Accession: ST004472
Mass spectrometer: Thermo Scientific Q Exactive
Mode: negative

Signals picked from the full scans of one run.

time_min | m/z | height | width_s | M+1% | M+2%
14.53 | 596.052 | 1.2e5 | 18 | - | -
14.56 | 895.016 | 7.7e5 | 30 | 34 | -
14.56 | 808.979 | 6.6e5 | 21 | - | -
14.56 | 469.360 | 5.7e5 | 14 | - | -
14.56 | 569.005 | 5.5e5 | 24 | - | -
14.56 | 797.960 | 5.0e5 | 14 | - | -
14.56 | 651.010 | 4.7e5 | 19 | - | -
14.56 | 849.982 | 4.7e5 | 16 | - | -
14.56 | 903.504 | 4.2e5 | 6 | - | -
14.56 | 832.981 | 4.0e5 | 8 | - | -
14.56 | 673.952 | 3.8e5 | 12 | - | -
14.56 | 905.011 | 3.5e5 | 6 | - | -
14.56 | 856.977 | 3.2e5 | 16 | - | -
14.56 | 115.076 | 3.1e5 | 8 | - | -
14.56 | 576.997 | 2.9e5 | 15 | - | -
14.56 | 586.973 | 2.6e5 | 18 | - | -
14.56 | 632.530 | 2.6e5 | 6 | - | -
14.56 | 592.492 | 1.4e5 | 17 | - | -
14.56 | 910.990 | 1.2e5 | 13 | - | -
14.56 | 282.807 | 1.1e5 | 13 | - | -
14.58 | 141.966 | 6.2e5 | 48 | - | -
14.58 | 82.003 | 5.7e5 | 25 | - | -
14.58 | 728.020 | 3.6e5 | 7 | - | -
14.58 | 715.496 | 3.4e5 | 12 | - | -
14.58 | 400.071 | 2.8e5 | 16 | - | -
14.58 | 529.986 | 2.3e5 | 15 | - | -
14.58 | 787.987 | 1.8e5 | 23 | - | -
14.58 | 805.529 | 1.2e5 | 14 | - | -
14.60 | 918.979 | 4.5e5 | 30 | - | -
14.60 | 693.964 | 3.1e5 | 12 | - | -
14.60 | 823.008 | 2.6e5 | 10 | - | -
14.62 | 797.000 | 6.4e5 | 13 | - | -
14.62 | 227.086 | 4.6e5 | 37 | - | -
14.62 | 764.026 | 3.0e5 | 20 | - | -
14.62 | 286.991 | 2.9e5 | 9 | - | -
14.62 | 969.033 | 2.7e5 | 10 | - | -
14.62 | 141.051 | 2.4e5 | 17 | - | -
14.62 | 772.996 | 1.4e5 | 9 | - | -
14.62 | 612.974 | 1.4e5 | 9 | - | -
14.62 | 482.074 | 1.3e5 | 12 | - | -
